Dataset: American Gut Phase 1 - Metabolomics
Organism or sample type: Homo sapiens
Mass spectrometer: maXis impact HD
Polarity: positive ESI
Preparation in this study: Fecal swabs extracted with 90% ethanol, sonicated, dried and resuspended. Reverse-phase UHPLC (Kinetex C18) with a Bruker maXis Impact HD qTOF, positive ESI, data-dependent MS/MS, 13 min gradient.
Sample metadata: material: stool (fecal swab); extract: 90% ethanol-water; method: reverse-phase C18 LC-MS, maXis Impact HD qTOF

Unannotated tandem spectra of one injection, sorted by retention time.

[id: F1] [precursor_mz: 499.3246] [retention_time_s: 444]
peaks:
95.085   3
133.084   3
171.141   2
239.239   3
261.257   2
283.264   26
284.266   5
307.260   2
377.300   2
439.346   2
496.318   3
496.811   2
497.345   7
499.324   100

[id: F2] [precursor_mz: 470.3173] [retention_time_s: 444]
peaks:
95.085   5
97.105   5
166.089   6
239.238   9
283.261   100
284.266   17
307.214   4
470.316   16

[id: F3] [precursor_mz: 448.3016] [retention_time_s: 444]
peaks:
86.108   8
95.083   21
98.984   23
133.082   12
166.088   8
171.138   18
240.232   10
255.229   11
281.158   13
282.147   14
283.262   100
284.269   29
329.188   8
329.685   10

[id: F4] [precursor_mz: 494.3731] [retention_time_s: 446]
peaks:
89.060   16
110.108   5
133.084   7
142.069   4
155.122   6
207.129   4
221.137   6
227.189   5
255.233   100
256.239   18
283.264   43
284.281   6
309.276   6
395.204   4

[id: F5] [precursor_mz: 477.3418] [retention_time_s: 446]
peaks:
143.107   4
173.132   4
189.065   5
199.166   6
255.232   100
283.261   27
320.196   4
400.274   5

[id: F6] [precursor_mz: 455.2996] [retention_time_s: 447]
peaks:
113.131   7
132.031   6
165.819   4
199.140   7
201.109   6
211.202   5
247.167   5
253.147   5
283.264   29
334.103   5
334.286   5
382.334   6
453.321   7
455.299   100

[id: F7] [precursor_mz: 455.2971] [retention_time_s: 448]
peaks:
133.082   14
157.117   11
158.089   12
163.148   9
175.096   9
229.215   9
270.843   8
277.216   8
283.266   15
285.268   9
311.268   9
395.741   18
421.141   9
455.297   100

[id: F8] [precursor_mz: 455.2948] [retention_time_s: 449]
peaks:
111.117   7
116.997   9
155.009   8
177.112   6
180.109   7
222.129   7
247.165   6
257.195   6
324.261   7
333.320   11
363.336   7
439.350   6
453.318   12
455.296   100

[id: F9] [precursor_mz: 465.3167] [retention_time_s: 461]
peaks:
79.026   12
89.058   13
167.051   11
172.137   10
183.176   10
239.155   11
283.183   12
283.271   17
311.324   10
405.296   23
427.363   14
463.301   13
463.349   10
465.322   100

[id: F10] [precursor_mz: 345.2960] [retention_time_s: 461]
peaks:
95.081   5
99.117   4
110.104   5
113.133   5
125.093   5
283.263   100
284.267   24
343.281   4
343.331   5
345.293   5

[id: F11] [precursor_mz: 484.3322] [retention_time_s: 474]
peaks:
117.095   6
133.084   8
166.096   7
232.134   4
298.169   5
311.296   100
312.297   12
313.295   5
422.418   4
481.355   7
482.355   13

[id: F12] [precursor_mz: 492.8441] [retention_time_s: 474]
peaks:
87.047   4
89.059   24
133.084   25
171.141   14
177.111   8
199.169   8
227.201   7
283.263   8
297.282   13
311.295   100
312.298   25

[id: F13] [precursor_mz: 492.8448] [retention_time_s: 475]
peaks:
89.060   12
133.085   16
177.111   10
221.138   5
297.277   8
311.295   100
312.303   19

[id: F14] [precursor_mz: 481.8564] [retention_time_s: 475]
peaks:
89.060   13
125.094   6
133.085   18
165.170   6
166.099   6
167.098   5
177.114   5
227.197   11
311.233   7
311.294   100
312.297   14
463.399   11
479.345   5
480.298   7

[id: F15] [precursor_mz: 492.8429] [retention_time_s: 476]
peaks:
89.061   11
102.068   8
123.115   6
133.089   8
155.100   11
177.111   12
228.214   5
297.275   12
311.295   100
312.298   28

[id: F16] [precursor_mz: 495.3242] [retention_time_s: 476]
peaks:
89.059   23
133.086   22
177.113   9
311.253   5
311.295   100
312.299   25
495.325   71

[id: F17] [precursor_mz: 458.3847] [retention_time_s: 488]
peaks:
131.032   4
133.074   5
135.112   5
166.084   7
178.133   9
192.184   8
252.120   6
311.261   5
311.296   100
312.294   40
313.304   5
400.172   5
417.281   5
439.350   6

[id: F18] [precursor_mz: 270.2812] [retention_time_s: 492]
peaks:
85.098   4
95.088   4
96.921   3
124.086   3
127.074   4
177.115   3
210.130   5
214.217   4
252.270   2
270.279   100

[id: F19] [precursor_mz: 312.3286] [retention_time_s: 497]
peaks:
75.024   9
98.105   7
135.118   7
165.073   6
228.232   5
267.176   6
270.278   19
271.277   6
281.175   11
293.287   6
312.325   100

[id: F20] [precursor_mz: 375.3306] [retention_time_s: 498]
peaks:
95.085   6
123.033   5
151.096   9
183.211   7
207.105   9
227.204   6
257.106   9
311.249   7
311.296   100
312.301   47
313.176   5
313.310   5
357.069   6
375.327   21

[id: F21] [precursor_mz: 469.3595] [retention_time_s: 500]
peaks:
113.128   37
120.981   43
135.115   40
165.069   40
179.175   92
227.202   100
229.154   37
233.148   47
251.197   38
347.318   45
421.363   43
467.308   38
467.526   95
467.566   68

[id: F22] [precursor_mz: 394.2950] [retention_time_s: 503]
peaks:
85.062   12
91.057   12
129.070   15
135.116   20
149.022   13
149.126   14
255.221   21
262.141   14
267.266   21
280.157   15
281.173   19
305.320   15
392.153   14
394.297   100

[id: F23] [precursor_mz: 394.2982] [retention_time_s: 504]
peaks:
109.102   65
135.115   22
137.140   26
150.138   25
168.038   21
169.100   20
247.245   20
267.262   39
273.258   21
283.210   35
323.261   29
330.192   34
338.344   28
394.301   100

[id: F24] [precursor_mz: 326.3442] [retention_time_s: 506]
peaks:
75.058   5
81.071   4
83.087   9
147.112   4
177.091   4
196.179   4
249.201   4
284.295   40
285.271   4
285.305   13
289.161   5
310.328   7
324.326   7
326.340   100

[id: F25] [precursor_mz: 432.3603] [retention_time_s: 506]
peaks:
98.984   100
99.119   9
109.101   24
110.107   13
127.078   7
151.076   15
164.080   13
182.961   7
189.090   17
191.106   40
197.013   8
283.260   9
414.347   9
432.356   19

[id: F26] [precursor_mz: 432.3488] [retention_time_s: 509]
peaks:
98.984   100
151.077   5
152.085   6
153.084   7
164.081   11
178.998   8
189.165   7
191.105   17
194.994   5
213.001   6
233.005   6
281.102   6
331.299   5
414.344   6

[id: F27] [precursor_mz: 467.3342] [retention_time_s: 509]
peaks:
157.121   6
172.947   6
185.143   6
191.187   4
196.124   5
201.066   5
240.096   4
251.177   5
323.271   4
372.100   4
382.358   5
451.362   4
465.341   7
467.339   100

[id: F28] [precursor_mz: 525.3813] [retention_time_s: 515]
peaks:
123.114   11
137.109   15
199.171   8
227.202   8
241.102   10
281.098   10
345.350   19
381.256   11
405.388   8
406.379   8
463.357   9
467.221   10
522.589   17
525.376   100

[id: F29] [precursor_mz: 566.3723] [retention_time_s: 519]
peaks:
101.060   8
117.053   9
117.091   8
175.132   7
227.200   65
228.208   6
255.236   6
282.276   9
301.703   6
309.276   6
309.330   7
310.311   18
311.302   13
566.375   100

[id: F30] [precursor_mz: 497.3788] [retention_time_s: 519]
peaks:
81.063   5
98.985   36
117.055   5
155.012   5
160.032   7
160.075   35
195.212   5
263.271   5
475.393   6
476.403   6
494.569   22
495.385   6
495.573   11
497.381   100

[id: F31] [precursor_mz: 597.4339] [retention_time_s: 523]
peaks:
339.324   1
597.434   100

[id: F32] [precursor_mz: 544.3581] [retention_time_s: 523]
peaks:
89.060   11
133.096   10
175.133   10
227.047   10
227.203   9
228.205   11
285.275   9
311.294   18
313.201   9
371.084   10
378.120   11
497.281   10
541.389   16
544.360   100

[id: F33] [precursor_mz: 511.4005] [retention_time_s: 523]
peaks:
183.174   5
221.134   5
227.206   15
228.207   6
243.228   5
256.266   6
285.307   5
328.723   5
339.292   5
463.509   5
508.542   16
509.513   5
509.547   7
511.398   100

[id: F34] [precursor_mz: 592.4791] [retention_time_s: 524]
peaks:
115.113   10
117.090   22
171.137   51
173.154   11
175.133   6
199.169   70
200.172   11
227.201   100
228.204   14
255.234   48
256.233   9
310.309   10
339.330   7
592.482   55

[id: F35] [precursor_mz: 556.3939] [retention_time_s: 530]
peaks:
117.091   11
177.112   4
553.330   6
553.410   100
554.413   54

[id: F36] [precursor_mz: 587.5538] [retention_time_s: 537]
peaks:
87.042   10
99.076   11
199.176   11
214.149   10
224.162   10
224.773   14
349.263   11
429.308   15
498.942   14
558.011   19
585.387   19
585.459   43
586.048   14
587.547   100

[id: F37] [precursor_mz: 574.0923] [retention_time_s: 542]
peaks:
81.032   17
117.090   100
121.102   10
175.136   43
186.125   27
199.174   10
233.177   35
262.204   10
273.187   26
331.209   18
407.311   13
551.026   11
571.417   48
572.409   16

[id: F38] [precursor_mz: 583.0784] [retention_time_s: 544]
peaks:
81.029   21
117.090   43
175.132   24
186.123   17
228.205   13
233.172   20
244.169   31
273.188   18
282.281   21
558.009   15
580.389   100
580.889   41
581.265   13
581.392   22

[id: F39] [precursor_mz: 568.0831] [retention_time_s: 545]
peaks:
117.090   10
175.132   4
281.295   12
282.280   100
283.285   15
299.306   19
300.307   4
309.326   10
310.310   76
311.311   16
327.336   14
328.341   5
565.570   65
566.569   27

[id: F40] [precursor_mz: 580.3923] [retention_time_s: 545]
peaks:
117.090   18
215.132   11
227.202   22
255.239   10
273.182   23
282.280   21
295.222   12
302.721   11
324.286   11
380.243   19
436.788   13
578.417   14
578.521   22
580.392   100

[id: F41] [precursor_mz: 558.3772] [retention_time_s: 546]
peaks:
100.988   15
124.088   87
199.171   11
227.199   47
255.235   58
283.275   11
322.696   17
395.394   13
447.264   22
515.320   27
541.400   14
554.889   11
555.421   12
558.374   100

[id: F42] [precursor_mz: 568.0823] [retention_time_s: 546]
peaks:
87.043   8
117.091   10
175.133   12
281.296   15
282.280   73
283.284   18
299.304   18
300.306   6
309.325   19
310.311   100
311.316   33
327.337   16
565.567   66
566.569   30

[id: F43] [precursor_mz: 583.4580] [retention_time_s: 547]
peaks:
109.100   20
176.142   11
198.909   14
282.275   17
287.188   13
310.307   12
331.235   13
371.249   12
558.008   12
580.262   11
580.391   79
580.884   57
581.387   18
583.453   100

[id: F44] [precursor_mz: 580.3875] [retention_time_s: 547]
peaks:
81.031   19
87.046   20
97.973   20
116.029   17
117.091   52
118.091   30
176.151   18
233.173   41
255.231   47
282.281   34
283.266   54
559.479   22
577.380   25
580.387   100

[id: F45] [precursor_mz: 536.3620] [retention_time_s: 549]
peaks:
133.084   11
198.912   11
227.199   44
255.230   22
262.249   13
271.240   14
272.258   11
281.298   12
282.279   100
299.301   21
517.446   11
524.826   12
534.472   11
536.365   17

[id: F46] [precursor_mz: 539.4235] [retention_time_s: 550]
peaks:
87.046   12
223.063   11
252.268   12
256.268   13
281.299   25
282.280   66
283.222   12
283.280   20
299.304   10
311.296   12
536.369   14
536.859   10
537.535   36
539.431   100

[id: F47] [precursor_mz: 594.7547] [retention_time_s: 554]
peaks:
81.033   17
87.042   28
99.080   27
108.085   24
117.090   100
157.118   15
175.133   67
186.132   21
215.145   24
233.175   46
273.179   18
310.309   43
319.757   16
591.396   20

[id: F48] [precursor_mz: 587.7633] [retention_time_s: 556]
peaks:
81.068   14
99.082   27
117.092   100
146.110   13
171.141   14
175.037   11
175.134   45
204.156   13
233.175   41
335.243   12
558.024   29
584.466   30
585.408   16
586.044   16

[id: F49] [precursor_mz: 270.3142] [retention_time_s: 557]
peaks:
148.086   9
190.092   11
236.257   14
270.310   100

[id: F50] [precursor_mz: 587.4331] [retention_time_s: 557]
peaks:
115.074   36
117.092   100
123.053   24
171.137   48
175.134   87
204.154   20
233.176   76
292.214   23
298.242   22
310.289   39
367.261   21
584.386   26
584.463   40
585.395   41

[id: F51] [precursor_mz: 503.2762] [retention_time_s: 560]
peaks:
105.056   45
218.193   61
300.150   59
314.226   52
457.284   70
458.251   57
458.280   73
459.358   55
464.369   39
500.409   43
501.321   77
501.374   100

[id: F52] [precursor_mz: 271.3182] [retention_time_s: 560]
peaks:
190.099   48
200.203   50
204.062   68
210.210   57
269.010   100

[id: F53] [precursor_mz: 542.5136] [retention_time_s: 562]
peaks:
226.257   12
229.017   11
252.261   11
270.282   42
271.284   23
311.295   19
437.866   12
506.504   14
524.505   100
525.508   46
539.445   11
539.547   11
540.531   18
542.507   83

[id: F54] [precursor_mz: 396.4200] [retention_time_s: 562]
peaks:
83.086   6
109.065   8
123.120   7
125.132   7
133.090   6
200.202   6
219.918   7
253.191   6
256.267   7
283.237   6
308.060   6
348.809   6
377.315   5
396.423   100

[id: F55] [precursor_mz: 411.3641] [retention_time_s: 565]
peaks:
81.070   10
85.103   7
109.103   7
111.114   8
112.118   6
123.118   8
146.106   5
151.076   6
201.127   6
227.202   7
230.168   7
256.201   5
299.238   9
411.358   100

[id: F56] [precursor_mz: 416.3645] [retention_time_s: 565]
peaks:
119.084   5
121.063   3
150.068   10
151.076   49
152.080   16
165.090   6
177.092   10
178.087   3
191.106   11
192.110   2
201.135   4
219.135   3
315.664   2
416.364   100

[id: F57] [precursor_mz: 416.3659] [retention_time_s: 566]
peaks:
119.088   3
124.085   3
150.068   13
151.076   56
152.081   12
164.087   4
177.093   18
189.098   5
191.106   13
205.125   4
217.119   3
219.138   3
281.134   3
416.365   100

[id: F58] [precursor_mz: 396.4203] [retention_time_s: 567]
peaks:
89.059   5
125.131   4
161.121   4
200.199   4
214.217   5
254.248   3
299.186   5
299.310   6
367.033   4
380.334   3
394.207   5
394.336   6
394.412   6
396.423   100

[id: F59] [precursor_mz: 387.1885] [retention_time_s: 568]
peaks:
97.065   29
109.066   33
123.082   6
385.348   100

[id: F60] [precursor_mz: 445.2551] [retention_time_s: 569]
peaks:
87.048   36
165.056   36
203.103   38
234.227   33
235.167   40
307.306   45
375.447   44
379.883   30
385.338   40
399.242   68
402.341   34
427.374   45
428.362   34
443.333   100

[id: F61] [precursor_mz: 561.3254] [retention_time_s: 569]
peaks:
124.085   40
264.268   15
279.230   9
282.275   31
283.281   10
310.311   31
469.312   10
515.320   10
544.508   10
558.386   12
558.536   9
559.384   78
559.522   14
561.327   100

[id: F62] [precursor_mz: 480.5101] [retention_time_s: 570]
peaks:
89.060   9
98.983   13
199.093   6
216.200   7
241.209   6
256.241   8
284.287   5
311.138   6
432.378   7
435.347   6
462.466   11
475.480   7
478.442   6
480.516   100

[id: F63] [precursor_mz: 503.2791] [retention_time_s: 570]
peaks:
87.043   6
117.097   8
147.113   7
236.236   6
263.250   6
264.270   20
265.273   5
355.233   6
456.899   8
457.274   9
457.716   6
458.284   6
501.334   18
503.283   100

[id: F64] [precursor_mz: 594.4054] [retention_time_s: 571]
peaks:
90.975   7
115.075   6
165.085   6
173.155   6
174.982   6
255.231   15
272.179   10
283.262   7
309.334   7
310.312   14
591.415   10
591.920   25
592.469   8
594.402   100

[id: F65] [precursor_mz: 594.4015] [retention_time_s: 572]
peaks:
117.091   8
135.085   9
141.053   11
184.891   13
227.199   12
255.233   12
283.264   15
310.305   38
338.344   9
591.282   10
591.344   10
591.487   13
591.940   13
594.407   100

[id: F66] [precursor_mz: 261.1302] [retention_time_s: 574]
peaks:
199.157   5
205.074   7
207.089   7
209.884   7
235.092   9
259.114   7
259.281   19
261.129   100

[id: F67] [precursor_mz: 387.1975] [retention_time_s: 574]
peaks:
89.058   7
97.064   5
111.113   4
122.100   4
123.043   6
175.110   4
232.173   4
339.351   3
341.197   10
369.393   5
371.236   8
385.253   13
385.345   12
387.200   100

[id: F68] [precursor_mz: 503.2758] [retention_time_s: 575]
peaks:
116.070   5
169.081   5
199.130   4
264.264   6
299.136   4
341.192   4
394.051   7
399.235   4
457.282   17
476.290   4
486.524   4
501.335   21
501.368   12
503.280   100

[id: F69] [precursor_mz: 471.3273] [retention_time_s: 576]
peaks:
89.060   7
166.071   10
227.204   6
232.108   7
307.105   5
327.175   7
410.977   8
425.239   6
443.073   6
453.310   5
468.263   5
471.333   100

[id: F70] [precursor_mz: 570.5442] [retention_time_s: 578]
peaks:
266.288   35
283.274   10
284.293   40
285.302   13
299.305   12
534.531   11
535.531   13
550.524   11
552.533   46
553.538   12
567.459   88
568.461   33
568.530   10
570.549   100

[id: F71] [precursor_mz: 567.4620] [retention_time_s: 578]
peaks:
109.103   15
256.269   12
266.292   35
281.300   13
282.279   39
283.285   12
284.300   48
299.307   11
310.308   59
516.522   11
534.533   14
552.533   47
565.570   25
567.456   100

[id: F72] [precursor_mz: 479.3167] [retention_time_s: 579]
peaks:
98.985   100
105.069   10
116.994   15
124.937   6
149.131   7
167.072   5
177.129   6
207.097   6
420.249   12
432.347   5
435.357   7
436.372   6
437.342   8
477.244   12

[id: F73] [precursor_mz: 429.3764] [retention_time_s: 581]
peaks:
137.092   6
149.096   14
163.108   10
164.085   9
165.092   48
166.094   6
175.111   8
177.096   8
191.105   13
205.120   14
247.171   6
427.303   34
427.356   6
429.374   100

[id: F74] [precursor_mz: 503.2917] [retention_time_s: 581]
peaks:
87.045   54
116.066   37
189.023   39
218.998   59
319.134   43
367.167   31
399.238   80
457.275   100
458.285   70
463.820   59
489.281   35
500.463   44
501.299   78
501.362   100

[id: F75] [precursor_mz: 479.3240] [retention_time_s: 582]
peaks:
89.061   8
96.924   9
98.984   100
116.995   13
172.009   7
233.172   8
252.049   7
267.175   17
311.134   13
432.354   7
435.352   8
436.370   9
477.250   8
479.323   87

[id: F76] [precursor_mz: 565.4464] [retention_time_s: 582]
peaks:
255.289   4
263.223   5
282.282   26
283.277   8
300.302   5
309.327   6
310.311   12
311.314   5
516.333   5
550.506   5
562.330   20
563.340   9
563.372   17
565.445   100

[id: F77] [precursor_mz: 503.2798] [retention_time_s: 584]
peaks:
81.071   7
123.123   8
189.025   6
205.130   6
238.896   7
255.176   7
399.234   10
444.326   6
457.274   12
487.458   6
501.069   6
501.331   21
501.404   9
503.279   100

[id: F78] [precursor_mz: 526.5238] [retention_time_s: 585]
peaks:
124.123   11
242.246   13
266.283   41
284.293   45
288.236   9
507.338   12
507.496   12
508.508   81
509.512   38
523.420   14
523.488   10
524.409   13
524.443   40
526.524   100

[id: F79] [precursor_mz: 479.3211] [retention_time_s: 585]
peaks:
83.084   8
91.073   8
98.984   53
141.076   6
186.123   7
227.189   6
248.879   10
267.169   27
310.180   7
351.095   9
435.354   20
461.306   8
477.323   6
479.324   100

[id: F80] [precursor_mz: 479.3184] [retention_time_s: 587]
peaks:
87.044   6
98.984   46
142.945   6
254.251   5
268.181   8
283.261   5
311.132   7
419.235   4
433.269   4
460.310   5
476.270   4
476.301   6
477.266   6
479.322   100

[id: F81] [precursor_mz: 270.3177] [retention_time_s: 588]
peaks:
99.115   2
116.027   3
132.091   4
223.169   3
252.216   3
270.315   100

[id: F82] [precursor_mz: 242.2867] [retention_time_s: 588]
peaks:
85.102   18
127.148   4
183.154   3
212.762   8
222.128   3
242.284   100

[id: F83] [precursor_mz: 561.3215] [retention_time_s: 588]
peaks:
141.080   8
255.235   21
267.185   8
272.187   8
282.281   9
310.311   20
340.189   8
515.307   11
515.345   8
516.331   10
528.533   8
559.381   100
559.509   18
561.324   98

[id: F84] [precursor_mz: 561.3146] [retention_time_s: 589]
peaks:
87.042   8
263.245   5
282.279   12
299.302   7
310.300   6
437.200   5
473.279   5
515.322   30
543.870   5
550.366   6
559.225   7
559.380   61
559.521   18
561.323   100

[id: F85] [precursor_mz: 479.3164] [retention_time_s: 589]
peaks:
98.983   40
124.932   5
143.953   5
165.087   5
221.144   8
256.246   5
267.171   11
312.131   4
324.969   6
435.368   6
453.797   6
475.059   5
477.403   13
479.321   100

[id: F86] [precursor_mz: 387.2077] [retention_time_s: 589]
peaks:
190.157   24
269.149   41
341.189   100
349.032   44
368.267   33
384.727   30
385.259   64

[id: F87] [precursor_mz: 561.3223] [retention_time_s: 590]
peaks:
89.061   5
107.086   5
124.087   9
279.241   10
282.265   6
310.311   17
327.337   7
332.086   5
515.315   7
558.198   5
558.361   5
559.383   83
559.522   15
561.325   100

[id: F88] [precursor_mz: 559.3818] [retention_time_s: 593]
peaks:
124.088   17
158.962   9
209.158   6
250.136   7
282.286   10
399.234   10
446.999   7
457.270   13
479.331   7
499.371   12
515.326   11
556.458   11
557.522   7
559.380   100

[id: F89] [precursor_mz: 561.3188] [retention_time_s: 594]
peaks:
98.984   6
124.089   6
267.138   7
282.276   6
310.308   13
444.663   8
474.278   8
515.319   7
558.362   9
558.406   9
559.303   7
559.381   85
559.521   9
561.322   100

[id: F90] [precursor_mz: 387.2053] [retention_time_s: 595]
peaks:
87.045   8
118.997   6
190.145   6
283.153   5
332.050   5
339.345   6
340.047   5
341.198   12
342.189   6
385.251   28
385.298   9
387.202   100

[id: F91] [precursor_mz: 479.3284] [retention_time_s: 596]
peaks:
98.984   29
116.993   4
124.938   4
211.093   4
216.193   4
218.209   6
311.134   11
329.159   6
387.188   4
399.001   5
435.274   5
435.357   8
477.271   7
479.325   100
